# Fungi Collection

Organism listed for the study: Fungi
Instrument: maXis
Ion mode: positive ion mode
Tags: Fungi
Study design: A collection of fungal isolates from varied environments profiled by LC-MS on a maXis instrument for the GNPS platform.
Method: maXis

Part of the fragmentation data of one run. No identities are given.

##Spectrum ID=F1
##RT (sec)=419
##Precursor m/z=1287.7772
[591.3130, 3] [592.2733, 3] [644.8827, 3] [648.3956, 4] [663.2281, 3] [663.3701, 100] [664.3663, 42] [664.9020, 2]
[665.3773, 29] [666.3762, 8]

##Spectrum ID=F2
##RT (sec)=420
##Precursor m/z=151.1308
[63.0466, 4] [107.9515, 5] [118.0536, 6] [120.0790, 13] [121.0764, 7] [134.0953, 47] [135.1046, 100] [136.1078, 22]
[148.1149, 7] [151.1311, 27]

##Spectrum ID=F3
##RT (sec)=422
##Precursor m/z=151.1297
[120.0822, 11] [129.0129, 4] [134.0961, 45] [135.1043, 100] [136.1098, 15] [139.0125, 3] [149.1276, 4] [151.1320, 21]

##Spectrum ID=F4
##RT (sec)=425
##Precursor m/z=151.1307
[107.0705, 6] [120.0845, 14] [134.0963, 56] [135.1041, 100] [136.1071, 25] [137.1105, 8] [151.1315, 34]

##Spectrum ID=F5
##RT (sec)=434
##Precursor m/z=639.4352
[140.1461, 38] [154.1630, 18] [168.1256, 5] [169.1458, 6] [172.1316, 7] [186.1478, 13] [200.1261, 8] [200.1711, 6]
[214.1431, 20] [215.1495, 5] [268.1816, 11] [285.2169, 13] [286.2141, 7] [299.2365, 7] [300.2342, 6] [313.2155, 6]
[314.2188, 5] [339.2655, 8] [353.2803, 22] [354.2773, 8] [367.2321, 5] [381.2744, 11] [498.3598, 9] [526.3484, 24]
[527.3591, 6] [611.4381, 27] [612.4481, 14] [639.4329, 100]

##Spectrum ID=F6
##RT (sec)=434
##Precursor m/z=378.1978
[154.1239, 8] [172.0643, 5] [251.1147, 5] [255.1095, 5] [279.1114, 6] [283.1525, 9] [297.1286, 4] [305.1472, 8]
[307.1726, 6] [311.1613, 4] [315.1040, 5] [319.1539, 5] [325.1848, 5] [332.1751, 5] [339.1932, 100] [339.6929, 22]
[340.1964, 16] [340.6801, 7] [341.1901, 9] [345.2190, 5] [348.1982, 54] [348.7013, 18] [349.1891, 8] [349.2147, 10]
[350.1954, 7] [351.1634, 11] [365.1684, 5] [369.1616, 17]

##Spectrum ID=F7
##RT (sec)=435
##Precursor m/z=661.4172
[236.1234, 1] [263.1385, 3] [277.1526, 1] [335.1960, 4] [339.1985, 1] [349.2110, 3] [363.1917, 3] [377.2113, 1]
[430.2655, 1] [435.2433, 2] [449.2639, 1] [462.2601, 2] [463.2434, 1] [476.2719, 9] [477.2804, 3] [492.2687, 1]
[548.3336, 6] [549.3307, 1] [575.3466, 3] [576.3417, 1] [589.3601, 14] [590.3558, 5] [605.3521, 1] [633.4221, 1]
[658.4069, 3] [658.9148, 2] [659.4144, 2] [661.4178, 100]

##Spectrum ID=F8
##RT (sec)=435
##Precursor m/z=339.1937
[154.0502, 7] [172.0568, 7] [188.0667, 8] [237.0811, 5] [251.1145, 5] [269.1207, 8] [273.0949, 6] [303.1718, 7]
[307.1733, 8] [309.1823, 5] [321.1917, 6] [325.1824, 8] [332.1913, 7] [337.1638, 6] [339.1940, 100]

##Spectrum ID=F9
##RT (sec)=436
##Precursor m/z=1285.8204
[331.7062, 3] [639.4672, 2] [640.4024, 4] [641.3804, 3] [641.4462, 4] [645.4445, 3] [647.4017, 100] [648.0646, 3]
[648.3950, 30] [649.4036, 15] [650.3692, 2] [650.4214, 5] [650.8901, 4] [651.4459, 2] [651.9174, 2] [659.9915, 3]
[661.4142, 47] [662.4202, 22] [663.3690, 3] [663.4205, 6] [665.2339, 3] [970.5837, 3] [1285.8024, 3]

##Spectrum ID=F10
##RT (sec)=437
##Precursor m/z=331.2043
[140.0553, 7] [214.1228, 7] [303.1976, 5] [307.1723, 10] [310.1780, 6] [321.1819, 6] [331.2022, 100]

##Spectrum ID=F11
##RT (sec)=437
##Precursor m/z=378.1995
[172.0654, 5] [280.1168, 4] [288.1464, 3] [301.1325, 6] [302.6855, 4] [303.1739, 5] [308.3245, 4] [309.1218, 7]
[321.1805, 4] [322.1700, 4] [330.1845, 6] [338.1724, 3] [339.1934, 100] [339.6916, 40] [340.1976, 17] [340.6960, 5]
[341.1710, 5] [341.2018, 5] [341.6875, 5] [344.7426, 5] [347.1524, 4] [348.2035, 46] [348.7010, 32] [349.2075, 5]
[351.1507, 9] [365.1727, 14] [369.1685, 9] [370.1807, 5]

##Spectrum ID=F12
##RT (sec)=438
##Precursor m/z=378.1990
[150.1268, 7] [154.1231, 9] [168.1437, 8] [185.0889, 6] [186.0363, 11] [235.1327, 8] [244.1200, 7] [252.0833, 7]
[255.1077, 8] [307.1642, 7] [323.1417, 12] [338.2188, 7] [339.1912, 100] [339.6985, 53] [340.1914, 7] [340.6806, 7]
[341.1959, 8] [348.1970, 41] [348.7043, 41] [349.2046, 17] [349.6970, 12] [351.1562, 7] [352.1583, 10] [355.1956, 6]
[360.2033, 13] [365.1701, 17] [367.1586, 10] [369.1569, 26]

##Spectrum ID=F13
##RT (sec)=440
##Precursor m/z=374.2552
[112.0282, 13] [130.9997, 19] [135.1215, 12] [149.0149, 12] [181.1428, 15] [197.1176, 13] [223.0536, 11] [243.1423, 12]
[263.2232, 25] [319.1631, 32] [319.1958, 16] [320.1865, 13] [333.7010, 15] [337.2046, 37] [337.2793, 12] [338.1916, 16]
[355.1998, 11] [374.2554, 100]

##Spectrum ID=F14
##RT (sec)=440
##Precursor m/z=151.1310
[93.0712, 3] [105.0721, 3] [106.0674, 3] [117.0641, 3] [118.0675, 4] [120.0771, 13] [121.0878, 6] [134.0950, 45]
[135.1041, 100] [136.1055, 16] [137.1092, 3] [148.1073, 3] [149.1153, 3] [151.1302, 19]

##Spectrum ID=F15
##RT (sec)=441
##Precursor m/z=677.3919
[232.1250, 18] [277.1475, 19] [319.1917, 36] [336.1852, 21] [478.2181, 19] [535.3126, 18] [564.2741, 22] [603.3378, 54]
[603.3858, 26] [604.3626, 17] [605.3200, 51] [605.3467, 48] [607.3362, 17] [648.3909, 18] [675.4286, 100]

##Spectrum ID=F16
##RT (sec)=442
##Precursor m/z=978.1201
[339.6622, 1] [339.7074, 3] [639.3881, 1] [639.4368, 1] [640.4416, 1] [656.1532, 1] [657.3058, 2] [658.0283, 2]
[658.2560, 1] [658.4089, 100] [658.5225, 2] [658.5800, 2] [658.6314, 2] [658.7032, 2] [658.9083, 77] [659.1842, 1]
[659.4114, 54] [659.9108, 13] [660.4188, 7] [660.8514, 2] [660.9020, 3] [661.3723, 2] [661.4084, 3] [661.9031, 2]
[662.8898, 2] [662.9288, 2] [663.4813, 1] [677.3939, 2]

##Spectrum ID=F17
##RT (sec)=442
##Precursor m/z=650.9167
[100.1130, 7] [154.1232, 7] [228.1584, 8] [285.2177, 16] [286.2084, 6] [308.7050, 8] [309.2010, 8] [309.2222, 11]
[317.2122, 8] [317.7066, 8] [330.8978, 7] [331.2039, 100] [331.7021, 61] [332.2036, 38] [332.7001, 6] [333.2081, 7]
[349.2066, 6] [353.1891, 7] [413.2417, 6] [480.2879, 15] [522.3461, 7] [534.3102, 7] [579.3541, 7] [623.3405, 6]
[639.4474, 7] [647.3793, 7] [648.4348, 10] [650.9127, 90]

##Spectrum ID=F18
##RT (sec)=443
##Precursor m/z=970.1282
[172.1256, 3] [182.1106, 2] [309.2162, 4] [331.2079, 18] [331.7076, 10] [332.2022, 6] [332.7095, 5] [561.3539, 2]
[611.3969, 2] [611.4387, 2] [639.3818, 2] [639.4137, 5] [640.4124, 3] [649.6844, 2] [650.2228, 2] [650.4237, 90]
[650.9205, 100] [651.4221, 48] [651.9203, 30] [652.4094, 7] [652.4241, 8] [652.6374, 2] [652.9343, 5] [653.3461, 2]
[653.4318, 2] [658.4235, 4] [661.4127, 4] [662.3908, 3]

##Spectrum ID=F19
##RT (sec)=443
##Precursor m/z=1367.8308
[488.2789, 11] [611.3769, 10] [640.4346, 10] [661.4232, 76] [662.4130, 33] [663.4142, 19] [677.3926, 11] [683.4065, 100]
[684.3513, 30] [684.4138, 35] [685.3564, 10] [685.3956, 12] [687.4272, 10] [723.3901, 21] [724.3900, 44] [725.3560, 33]
[725.3997, 29] [726.3385, 21] [727.3424, 11] [727.3896, 13] [729.3980, 41] [730.3770, 25] [730.4302, 17] [731.3067, 18]
[731.3970, 10] [732.3387, 11] [734.3497, 11] [1367.8363, 13]

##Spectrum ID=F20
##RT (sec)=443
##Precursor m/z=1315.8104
[482.2709, 2] [639.4260, 1] [640.4323, 1] [658.9019, 1] [671.3563, 2] [671.8821, 1] [672.3849, 1] [672.8730, 2]
[672.9507, 1] [673.3293, 1] [673.4144, 1] [674.8882, 1] [675.1965, 1] [675.4041, 1] [676.3540, 2] [676.4133, 3]
[677.3890, 100] [678.3909, 42] [679.3970, 17] [680.3672, 4] [681.3581, 2] [682.8989, 2] [705.3696, 1] [1315.8116, 5]

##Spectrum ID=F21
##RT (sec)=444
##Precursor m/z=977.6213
[339.2009, 1] [339.6986, 1] [605.3007, 1] [611.4451, 1] [622.3702, 1] [635.1851, 1] [649.3887, 1] [657.8174, 2]
[657.9682, 1] [658.4103, 100] [658.5949, 2] [658.7095, 1] [658.9131, 94] [659.0817, 1] [659.2604, 1] [659.4090, 46]
[659.7649, 1] [659.7770, 1] [659.9189, 13] [660.4172, 9] [660.9062, 4] [661.3523, 3] [661.4259, 2] [661.9244, 2]
[662.0323, 1] [663.9365, 1] [677.3011, 1] [677.3502, 1]

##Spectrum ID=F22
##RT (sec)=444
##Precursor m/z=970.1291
[154.1162, 4] [309.1912, 4] [309.2177, 4] [331.2063, 21] [331.7036, 13] [332.1423, 2] [332.2060, 7] [332.7101, 3]
[333.1964, 4] [337.2266, 3] [606.3552, 2] [611.3629, 3] [611.4417, 3] [612.4277, 3] [639.4088, 4] [649.6487, 2]
[650.4190, 100] [650.5512, 3] [650.7017, 3] [650.9196, 100] [651.3044, 3] [651.4265, 51] [651.9237, 36] [652.4241, 12]
[652.9307, 3] [653.3126, 3] [661.4052, 3] [663.4262, 3]

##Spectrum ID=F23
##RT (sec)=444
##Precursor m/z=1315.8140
[639.4289, 1] [669.4172, 2] [671.3856, 1] [671.8201, 1] [671.8910, 2] [672.3846, 2] [673.3701, 1] [676.3077, 1]
[676.3478, 1] [676.4023, 1] [677.3933, 100] [678.3901, 41] [679.3914, 18] [680.3428, 3] [680.3872, 5] [681.3777, 1]
[681.4255, 2] [682.1789, 1] [682.2656, 1] [1315.7983, 2]

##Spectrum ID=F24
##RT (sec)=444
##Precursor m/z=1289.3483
[327.2329, 3] [331.1993, 6] [331.7072, 4] [458.3415, 3] [559.8535, 3] [611.4049, 4] [639.4338, 44] [640.4316, 4]
[650.4203, 98] [650.9219, 100] [651.2850, 3] [651.4214, 64] [651.9236, 28] [652.3729, 7] [652.4161, 13] [652.8982, 5]
[652.9200, 5] [656.4266, 7] [656.4635, 9] [658.3958, 3] [658.4146, 4] [661.4072, 4] [969.6402, 11] [970.1362, 11]
[970.6431, 10] [971.1358, 9] [971.6134, 6] [972.6085, 3]

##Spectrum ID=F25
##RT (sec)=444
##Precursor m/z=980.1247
[568.3223, 1] [639.3721, 3] [639.4452, 2] [657.0880, 1] [657.9210, 2] [658.0219, 2] [658.4107, 100] [658.5605, 3]
[658.7072, 2] [658.9089, 76] [659.0252, 3] [659.0801, 2] [659.4083, 49] [659.5732, 2] [659.9155, 17] [660.4145, 5]
[660.8748, 2] [660.9163, 3] [661.4025, 3] [661.9160, 4] [662.4167, 2] [662.9572, 2] [663.3870, 2] [677.3074, 1]
[677.3560, 2] [678.3062, 1] [678.3513, 2] [683.3818, 2]

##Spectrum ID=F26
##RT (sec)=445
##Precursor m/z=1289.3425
[331.2158, 6] [611.4304, 2] [639.4266, 33] [640.4393, 4] [641.4115, 2] [650.1996, 3] [650.2790, 2] [650.4182, 100]
[650.7823, 4] [650.9220, 78] [651.4240, 51] [651.5883, 3] [651.9175, 32] [652.4257, 12] [652.8337, 2] [652.9282, 2]
[656.4598, 7] [658.3749, 4] [661.3555, 3] [661.4207, 3] [969.6098, 8] [970.0837, 9] [970.1444, 12] [970.6385, 14]
[971.1080, 8] [971.1562, 4] [971.6171, 3] [972.0562, 2]

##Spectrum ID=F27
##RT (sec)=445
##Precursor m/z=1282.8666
[327.2262, 4] [328.2317, 2] [440.3121, 3] [441.3134, 1] [458.3236, 4] [459.3256, 2] [526.3528, 2] [527.3464, 1]
[611.4397, 24] [612.4419, 12] [613.4449, 4] [639.3019, 1] [639.4395, 100] [640.2816, 4] [640.4363, 100] [641.4396, 54]
[642.4415, 8] [643.4451, 1]

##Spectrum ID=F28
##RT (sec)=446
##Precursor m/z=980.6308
[339.1926, 4] [348.2005, 4] [482.2674, 3] [528.2818, 3] [605.2947, 4] [622.8994, 4] [656.9332, 3] [657.8072, 3]
[658.0370, 3] [658.1402, 4] [658.4113, 100] [658.7051, 3] [658.9124, 99] [659.0388, 3] [659.0988, 3] [659.1539, 3]
[659.2964, 3] [659.4060, 51] [659.8670, 13] [659.9095, 20] [660.3913, 9] [660.8867, 5] [661.3549, 3] [661.4093, 7]
[661.8406, 3] [661.8913, 3] [661.9373, 3] [662.3845, 4]

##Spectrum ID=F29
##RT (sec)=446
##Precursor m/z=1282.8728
[100.1122, 2] [285.2150, 4] [286.2189, 1] [299.2324, 4] [300.2367, 1] [327.2276, 13] [328.2296, 4] [329.2350, 1]
[395.2538, 1] [440.3117, 4] [441.3110, 2] [458.3224, 10] [459.3262, 4] [460.3307, 1] [512.3331, 1] [526.3497, 3]
[527.3524, 2] [611.4370, 51] [612.4399, 41] [613.4421, 7] [614.4438, 2] [639.4321, 100] [640.2798, 2] [640.4362, 100]
[641.4382, 43] [642.4382, 6] [643.4426, 1]

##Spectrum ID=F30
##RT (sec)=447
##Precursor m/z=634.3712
[100.1124, 30] [140.1410, 7] [146.1163, 9] [154.1265, 10] [172.1339, 17] [182.1175, 5] [200.1265, 6] [214.1454, 9]
[228.1594, 30] [285.2172, 44] [286.2200, 9] [299.2325, 93] [300.2422, 8] [313.2162, 6] [327.2280, 100] [328.2416, 6]
[367.2490, 11] [395.2477, 14] [412.3080, 7] [413.2495, 6] [427.2807, 6] [440.3038, 23] [458.3227, 20] [526.3171, 7]
[526.3483, 6] [611.4374, 93] [612.3915, 8] [612.4445, 22]

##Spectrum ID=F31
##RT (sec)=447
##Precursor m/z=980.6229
[100.1068, 2] [327.2202, 3] [339.1986, 4] [339.6980, 2] [348.2078, 3] [568.8435, 2] [623.3271, 3] [626.9874, 3]
[639.4060, 2] [639.4374, 3] [652.8696, 2] [658.4084, 100] [658.7431, 4] [658.9081, 82] [659.1721, 2] [659.4052, 39]
[659.9075, 12] [660.0303, 3] [660.3745, 9] [660.4101, 8] [660.8787, 7] [660.9025, 8] [661.0306, 2] [661.3783, 4]
[661.4229, 3] [662.9227, 4] [663.0369, 2] [678.3961, 3]

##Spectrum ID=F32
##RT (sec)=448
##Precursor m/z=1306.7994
[639.4354, 4] [640.3930, 1] [640.4278, 2] [661.4147, 75] [661.9292, 1] [662.4162, 100] [663.4199, 74] [664.4197, 21]
[665.4297, 5] [665.8984, 1] [666.4178, 2] [667.3976, 7] [667.9000, 4] [668.4020, 7] [668.8905, 3] [669.4019, 2]
[669.8959, 2] [670.3713, 3] [670.8869, 2] [671.8597, 2] [695.3250, 1] [696.3456, 1] [988.0939, 1] [1301.7377, 5]
[1301.8387, 11] [1302.8425, 9] [1303.7775, 2] [1303.8483, 4]

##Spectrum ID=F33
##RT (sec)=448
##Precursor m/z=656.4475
[146.1149, 13] [172.1334, 13] [228.1599, 12] [263.1474, 10] [285.2213, 26] [299.2178, 15] [299.2398, 28] [311.1313, 14]
[327.2186, 15] [339.1923, 43] [339.6956, 19] [348.1972, 37] [348.7064, 12] [349.1970, 13] [351.1404, 14] [365.1707, 17]
[369.1559, 13] [383.1632, 20] [383.1912, 20] [384.1920, 10] [401.1772, 12] [435.2554, 16] [462.2632, 18] [476.2633, 22]
[564.2998, 16] [589.3430, 33] [639.4321, 100] [640.4244, 32]

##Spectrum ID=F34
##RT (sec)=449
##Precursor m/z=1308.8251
[638.4321, 25] [639.4292, 61] [640.4387, 30] [661.4103, 48] [662.4118, 87] [663.4147, 100] [664.4253, 69] [665.4192, 33]
[666.4048, 21] [666.8876, 16] [667.3964, 81] [667.8896, 59] [668.3909, 60] [668.8854, 44] [669.3884, 35] [669.8782, 22]
[670.3528, 26] [670.3910, 35] [670.8755, 23] [671.3890, 28] [671.8890, 19] [672.3971, 18] [677.3777, 21] [695.3512, 22]
[701.3245, 23] [701.3662, 23] [990.5554, 13] [1303.8552, 22]

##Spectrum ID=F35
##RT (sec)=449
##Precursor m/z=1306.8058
[484.3326, 1] [590.3668, 1] [639.4352, 6] [640.4382, 2] [661.4167, 56] [662.2528, 1] [662.4193, 100] [663.4224, 72]
[664.4220, 23] [665.4200, 5] [666.3687, 1] [666.4130, 2] [667.3911, 5] [667.8991, 3] [668.3939, 4] [668.8878, 2]
[669.8967, 1] [670.4031, 2] [670.8898, 3] [671.3972, 2] [695.2998, 1] [695.3603, 1] [701.3001, 1] [701.3621, 1]
[1301.8555, 4] [1302.7474, 2] [1302.8453, 5] [1303.8534, 2]

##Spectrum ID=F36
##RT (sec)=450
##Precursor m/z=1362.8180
[482.1987, 7] [482.2403, 6] [500.2234, 8] [605.3173, 22] [606.3042, 6] [606.3414, 13] [639.4177, 7] [658.8998, 9]
[661.4214, 22] [662.3791, 7] [662.4240, 12] [663.4318, 7] [677.3517, 25] [677.3837, 32] [678.3559, 8] [678.3971, 9]
[679.3857, 6] [683.3911, 20] [684.4024, 5] [720.3591, 7] [721.3471, 9] [722.3774, 6] [723.3823, 100] [724.3934, 55]
[725.3969, 19] [726.3141, 8] [726.3924, 7] [729.3843, 8]

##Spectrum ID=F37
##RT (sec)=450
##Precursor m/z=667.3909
[100.1162, 5] [182.1245, 3] [285.2103, 4] [285.2211, 6] [286.2200, 6] [309.2214, 6] [369.0982, 3] [413.2379, 3]
[464.2653, 3] [465.2549, 4] [478.2742, 3] [506.3257, 4] [536.3188, 3] [590.3426, 4] [591.3627, 4] [592.3560, 8]
[639.3024, 4] [639.4183, 7] [639.4395, 3] [661.4398, 4] [662.4147, 6] [663.4230, 42] [664.1279, 3] [664.4239, 100]
[665.4243, 23] [665.8877, 3] [667.3835, 9] [667.3948, 6]

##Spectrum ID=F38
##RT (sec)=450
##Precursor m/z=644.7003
[100.1128, 9] [101.1174, 6] [154.1210, 2] [172.1276, 4] [173.1411, 3] [228.1598, 8] [229.1638, 7] [230.1629, 6]
[285.2233, 4] [286.2179, 8] [287.2224, 4] [299.2336, 10] [300.2357, 15] [301.2339, 7] [302.2423, 2] [327.2249, 7]
[328.2303, 19] [329.2367, 11] [330.2182, 4] [368.2667, 3] [442.3232, 4] [459.3168, 2] [612.4426, 4] [613.4445, 24]
[614.4504, 8] [640.4324, 10] [641.4412, 100] [642.4410, 40]

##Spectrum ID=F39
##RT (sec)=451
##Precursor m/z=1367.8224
[389.1864, 9] [488.2670, 13] [489.2801, 6] [520.3397, 7] [627.3349, 7] [661.4127, 87] [662.3876, 27] [662.4227, 45]
[663.4271, 18] [677.3942, 7] [678.3967, 8] [683.3975, 100] [683.6725, 6] [684.3977, 59] [685.3982, 16] [687.9046, 6]
[723.3885, 19] [724.3948, 7] [725.3894, 17] [726.3778, 7] [729.4037, 35] [730.3521, 11] [730.4083, 19] [731.3285, 5]
[731.4029, 13] [1322.8014, 9] [1323.8137, 9] [1367.8374, 12]

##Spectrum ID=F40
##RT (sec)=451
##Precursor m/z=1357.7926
[500.2592, 7] [605.3055, 6] [606.3261, 7] [621.3212, 4] [661.4154, 100] [662.4191, 50] [663.3781, 7] [663.4288, 10]
[664.3893, 8] [677.3314, 7] [677.3906, 10] [678.3743, 4] [683.3532, 5] [683.4102, 13] [713.3712, 7] [714.2983, 6]
[715.3833, 4] [719.3742, 18] [720.3441, 8] [720.3875, 12] [721.3044, 6] [721.3851, 6] [722.3539, 5] [723.3875, 34]
[724.3268, 7] [724.3835, 14] [1352.7600, 4] [1354.7935, 6]

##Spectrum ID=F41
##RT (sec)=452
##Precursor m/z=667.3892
[285.2126, 3] [313.2261, 3] [339.1896, 2] [346.6878, 3] [348.1707, 3] [349.1588, 4] [349.1940, 3] [450.2861, 2]
[463.2629, 2] [464.2795, 3] [465.2601, 3] [476.2595, 2] [477.2810, 6] [478.2790, 3] [479.2904, 3] [485.3395, 2]
[550.2566, 2] [590.3691, 4] [591.3199, 10] [591.3719, 4] [592.3313, 3] [592.3711, 9] [639.4001, 2] [639.4440, 2]
[662.4140, 6] [663.4218, 38] [664.4249, 100] [665.4353, 26]

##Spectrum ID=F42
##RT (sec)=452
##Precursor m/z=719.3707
[311.1276, 5] [329.1439, 5] [351.1316, 4] [383.1531, 5] [389.2013, 5] [401.1972, 7] [462.2607, 6] [476.2679, 8]
[505.2777, 7] [534.3149, 7] [544.3453, 5] [589.3562, 13] [590.3408, 5] [590.3846, 4] [605.2653, 6] [605.3297, 5]
[621.3311, 5] [639.4350, 9] [640.4225, 7] [661.4144, 100] [662.4094, 56] [663.4289, 10] [664.4431, 6] [665.9163, 5]
[677.3428, 6] [683.3865, 7] [683.4310, 7] [719.3722, 17]

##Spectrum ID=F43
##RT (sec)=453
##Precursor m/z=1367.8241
[389.1976, 5] [488.2759, 13] [489.2721, 5] [611.3238, 6] [612.3358, 6] [656.3593, 5] [661.4125, 82] [662.4191, 38]
[663.4213, 9] [664.4271, 5] [675.4268, 5] [683.3953, 100] [684.4055, 36] [685.4008, 10] [686.3900, 5] [715.3720, 5]
[723.3844, 6] [725.3731, 6] [726.3182, 5] [726.3773, 5] [729.4008, 26] [730.4029, 14] [731.3409, 6] [1299.7600, 5]
[1321.7782, 6] [1321.8347, 7] [1323.8337, 7] [1367.8217, 10]

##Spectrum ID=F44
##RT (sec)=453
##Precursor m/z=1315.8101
[476.2766, 3] [589.3231, 2] [661.4108, 100] [661.8957, 2] [662.4149, 33] [662.4213, 41] [662.6069, 2] [663.4165, 13]
[664.4265, 2] [665.9425, 2] [672.3917, 2] [675.4319, 59] [676.0975, 2] [676.4313, 26] [677.3876, 66] [678.3964, 25]
[679.3886, 10] [680.3679, 3] [680.4081, 4] [681.3723, 2] [1313.7255, 2] [1313.8518, 3]

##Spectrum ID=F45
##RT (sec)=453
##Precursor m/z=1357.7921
[488.2579, 3] [639.4513, 4] [661.4148, 100] [662.4117, 46] [663.4269, 12] [677.3082, 5] [683.3410, 7] [683.3955, 9]
[714.3630, 4] [719.3368, 8] [719.3799, 14] [720.3207, 5] [720.3780, 9] [721.3711, 12] [722.3096, 4] [722.3784, 5]
[723.3788, 7] [724.3901, 5] [1357.7751, 12]

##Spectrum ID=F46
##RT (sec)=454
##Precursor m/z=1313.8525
[616.2440, 1] [639.4371, 1] [640.4041, 2] [642.4289, 1] [654.4693, 2] [661.2679, 1] [661.4146, 100] [662.0171, 1]
[662.1054, 1] [662.1541, 1] [662.4205, 49] [663.4221, 9] [664.4185, 2] [665.6884, 2] [667.0417, 2] [672.7966, 1]
[674.9258, 1] [675.4299, 87] [675.6475, 1] [676.1638, 1] [676.4307, 37] [677.3907, 17] [678.4056, 7] [679.3485, 2]
[679.3883, 2] [679.4055, 3] [679.9453, 1] [1313.8600, 6]

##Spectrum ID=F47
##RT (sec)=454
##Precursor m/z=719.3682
[311.1413, 3] [349.2199, 4] [365.1400, 4] [369.1709, 4] [383.1698, 6] [401.1974, 4] [462.2386, 4] [462.2619, 3]
[463.2565, 4] [476.2733, 4] [523.3150, 4] [534.2936, 3] [589.3401, 13] [590.3314, 5] [605.3296, 9] [621.3347, 3]
[639.4361, 7] [640.4135, 4] [641.4565, 3] [661.0870, 3] [661.4208, 100] [662.4141, 44] [663.4310, 9] [664.3876, 4]
[677.3251, 3] [677.3912, 7] [683.3749, 7] [684.3350, 4]

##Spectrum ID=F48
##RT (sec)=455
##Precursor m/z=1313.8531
[653.4510, 1] [654.4615, 1] [655.4478, 1] [661.4174, 83] [662.4194, 29] [663.4274, 8] [664.4285, 3] [664.9243, 2]
[665.4139, 2] [665.9253, 2] [666.4142, 1] [672.4109, 1] [672.4270, 1] [672.9056, 1] [675.4323, 100] [676.4346, 32]
[677.4341, 8] [678.4371, 2] [1313.8674, 4]

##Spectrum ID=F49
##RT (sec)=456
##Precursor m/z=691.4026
[365.1876, 3] [492.2428, 4] [506.2658, 2] [605.3569, 2] [619.2993, 4] [619.3458, 10] [620.3592, 4] [691.4072, 100]

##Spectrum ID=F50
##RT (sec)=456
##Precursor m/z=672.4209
[100.1128, 3] [277.1497, 4] [285.2179, 6] [313.2473, 5] [346.2028, 10] [346.7056, 4] [349.2102, 4] [355.1977, 3]
[377.2054, 4] [449.2647, 3] [476.2757, 13] [477.2799, 3] [490.2916, 16] [491.2988, 4] [516.3335, 3] [548.3347, 9]
[557.3593, 5] [562.3494, 11] [589.3518, 7] [603.3752, 100] [604.3758, 20] [619.3555, 6] [625.4514, 5] [647.4437, 7]
[653.4471, 17] [654.4529, 8] [655.4515, 3] [672.4242, 38]

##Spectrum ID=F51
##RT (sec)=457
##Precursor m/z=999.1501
[285.2055, 1] [313.2349, 1] [346.1993, 1] [346.7087, 2] [355.2099, 1] [581.8424, 1] [625.4822, 1] [626.4581, 1]
[671.4705, 2] [672.4273, 100] [672.6174, 1] [672.7327, 2] [672.9317, 93] [673.0665, 1] [673.4313, 40] [673.6105, 1]
[673.8011, 1] [673.9323, 17] [674.4191, 10] [674.9327, 4] [675.4346, 2] [675.9163, 2] [676.8314, 1] [691.3685, 2]
